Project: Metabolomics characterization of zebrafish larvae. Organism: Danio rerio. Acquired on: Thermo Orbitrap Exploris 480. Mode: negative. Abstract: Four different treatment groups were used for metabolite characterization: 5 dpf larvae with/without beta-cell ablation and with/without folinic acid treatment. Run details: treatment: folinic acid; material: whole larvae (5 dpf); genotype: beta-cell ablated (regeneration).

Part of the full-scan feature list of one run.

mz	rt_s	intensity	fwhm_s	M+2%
145.963	40	2.9e6	12	-
145.963	61	3.7e6	24	-
305.082	65	8.0e5	2	-
213.056	65	7.1e5	2	-
134.895	66	1.8e6	38	-
155.002	66	9.1e5	9	4
255.233	66	9.1e5	10	-
103.040	67	2.8e6	42	-
283.264	67	1.0e6	10	-
281.249	67	7.5e5	17	-
145.963	90	3.1e6	29	-
93.009	94	9.7e5	16	-
85.004	94	7.0e5	8	-
145.963	100	2.9e6	4	-
93.009	104	1.0e6	8	-
117.046	105	3.4e6	2	-
440.070	107	7.2e5	6	-
197.003	107	2.4e8	6	4
117.046	107	7.8e6	6	-
412.039	107	1.9e6	4	6
198.001	107	1.6e6	6	-
265.148	109	1.3e7	4	4
293.179	109	2.1e6	4	-
93.009	109	9.2e5	7	-
212.998	110	3.0e6	5	4
309.174	110	1.1e6	4	-
311.169	111	1.9e7	5	5
325.184	111	1.7e7	5	4
339.200	111	2.4e6	4	4
363.023	111	9.7e5	6	-
297.153	112	8.5e6	5	4
230.990	112	4.6e6	6	8
330.916	112	2.3e6	6	11
365.038	112	2.1e6	6	9
260.023	112	1.9e6	5	-
248.080	112	1.2e6	6	-
325.149	114	7.1e5	6	-
509.331	114	9.0e6	8	-
341.179	114	4.8e6	6	4
434.237	114	4.7e6	6	3
465.304	114	6.9e5	8	-
412.253	115	1.6e6	6	-
327.164	116	5.0e6	6	2
408.221	116	4.4e6	6	3
369.980	116	1.7e6	6	-
157.901	116	1.7e6	6	-
418.300	116	1.1e6	7	-
362.237	116	3.1e6	6	5
510.334	116	2.8e6	8	4
360.221	116	2.6e6	6	3
346.206	116	1.7e6	6	4
358.206	116	1.5e6	6	4
388.253	116	8.9e5	6	-
386.237	116	8.2e5	6	-
348.221	117	2.7e6	6	5
356.190	117	7.8e5	6	-
313.148	118	7.5e6	5	4
334.206	118	7.0e6	5	4
332.190	118	6.6e6	5	4
354.174	118	5.6e6	5	4
344.190	118	1.3e6	5	5
299.132	118	9.0e6	6	5
320.190	118	9.0e6	4	4
318.175	118	8.6e6	5	4
330.174	118	4.7e6	5	4
328.158	118	3.9e6	5	4
865.502	118	1.3e6	6	17
306.175	119	9.6e6	6	4
304.159	119	3.6e6	6	6
330.138	119	3.0e6	6	5
311.186	119	8.5e5	6	-
112.986	121	2.9e6	6	-
126.905	121	2.6e6	6	-
244.029	121	7.5e6	6	1
292.159	121	6.4e6	6	5
285.117	121	2.5e6	5	3
226.830	121	2.3e6	7	-
290.143	121	1.9e6	6	5
515.305	121	1.9e6	10	-
336.185	121	9.8e5	8	-
380.714	121	8.8e5	4	-
302.143	121	8.2e5	6	-
300.127	122	7.0e5	6	-
255.087	122	6.7e5	7	-
207.012	122	6.6e5	6	-
400.180	124	9.5e6	7	4
250.014	125	2.2e7	6	4
215.013	125	9.6e6	6	5
276.128	125	5.1e6	7	5
246.985	125	1.8e6	6	12
447.134	125	1.2e6	6	-
278.143	125	7.7e6	8	4
274.112	125	7.4e6	5	4
145.963	125	3.9e6	126	-
341.143	125	1.1e6	6	-
474.217	125	7.4e5	6	-
357.101	125	6.9e5	5	-
239.129	126	1.6e6	5	-
327.233	127	1.9e7	6	2
264.128	127	4.0e6	6	5
262.112	127	2.6e6	6	6
199.007	127	2.2e6	5	5
344.153	127	9.8e5	5	-
529.284	127	7.8e5	6	-
301.217	128	2.9e6	6	2
320.154	128	1.2e6	6	5
254.982	128	8.2e5	6	-
348.185	128	7.1e5	11	-
250.112	129	4.1e6	6	4
277.181	129	2.2e6	6	-
171.012	129	1.2e6	6	-
350.201	129	7.5e5	8	-
327.127	130	3.0e6	6	4
309.171	130	2.1e6	11	-
227.202	130	1.9e6	8	-
297.244	130	1.7e6	6	-
253.217	130	1.3e6	8	-
329.249	130	6.9e5	9	-
249.150	130	1.5e6	6	-
93.009	130	1.1e6	8	-
172.007	131	2.4e7	6	4
318.138	131	1.3e6	6	-
299.259	132	4.3e6	5	3
269.212	132	2.6e6	6	-
605.406	132	2.5e6	6	10
301.121	132	9.5e5	8	-
293.176	132	2.6e7	5	2
248.096	132	4.8e6	6	4
236.105	132	2.8e6	4	-
279.233	132	2.7e6	8	3
221.155	132	1.6e6	5	-
153.473	132	1.3e6	5	-
253.123	132	8.3e5	5	-
334.169	132	8.1e5	6	-
227.997	132	6.9e5	5	-
199.170	132	6.7e5	5	-
329.047	133	3.2e6	5	7
372.053	133	7.4e5	5	-
375.052	133	7.0e5	5	-
103.040	134	2.5e6	41	-
93.009	134	1.2e6	8	-
189.052	134	7.3e5	6	-
255.233	135	1.2e7	10	2
374.245	135	4.6e6	5	-
171.139	135	1.5e6	5	-
420.250	135	1.4e6	5	5
294.138	135	1.3e6	5	-
267.091	135	1.2e6	5	-
343.170	135	1.0e6	7	-
241.181	135	9.2e5	5	-
545.279	135	7.4e5	5	-
555.272	135	7.3e5	6	-
313.079	136	3.2e6	5	15
531.299	136	5.7e7	5	6
313.112	136	3.4e6	5	8
417.251	136	3.0e6	7	4
247.044	136	9.2e5	5	-
534.299	136	8.2e5	5	-
283.192	136	6.7e5	8	-
239.060	137	6.9e6	5	-
281.249	137	3.9e6	18	-
223.028	137	2.5e6	11	-
165.041	137	2.1e6	8	7
437.241	137	1.2e6	6	-
297.047	137	9.3e5	6	15
240.059	137	8.5e5	7	6
85.004	137	8.0e5	39	-
197.118	138	1.5e6	5	-
161.914	138	1.2e6	7	-
157.123	138	9.9e5	5	-
183.103	138	6.7e5	5	-
283.109	139	7.5e5	6	-
117.046	140	7.8e6	5	-
878.497	140	5.4e6	7	-
491.208	140	1.0e6	7	-
254.049	140	8.6e5	5	-
253.145	140	1.3e6	6	-
129.056	142	4.3e6	7	-
381.192	142	4.1e6	5	3
879.501	142	3.1e6	7	-
206.082	142	3.1e6	5	-
143.108	142	2.6e6	5	-
222.081	142	1.9e6	5	5
213.150	142	1.1e6	6	-
757.614	142	9.3e5	11	-
389.218	142	8.8e5	9	-
444.188	142	8.1e5	5	-
219.031	143	1.8e6	5	4
233.046	143	1.6e6	5	-
242.049	145	2.2e6	4	5
299.096	145	2.0e6	5	4
209.554	146	8.4e5	5	-
294.138	146	6.8e5	5	-
228.034	147	1.3e7	5	4
266.107	149	1.1e6	5	5
151.033	149	9.8e7	6	5
117.046	149	3.2e7	6	-
806.497	149	2.4e6	9	-
134.895	149	1.1e6	30	-
183.066	149	1.1e6	5	-
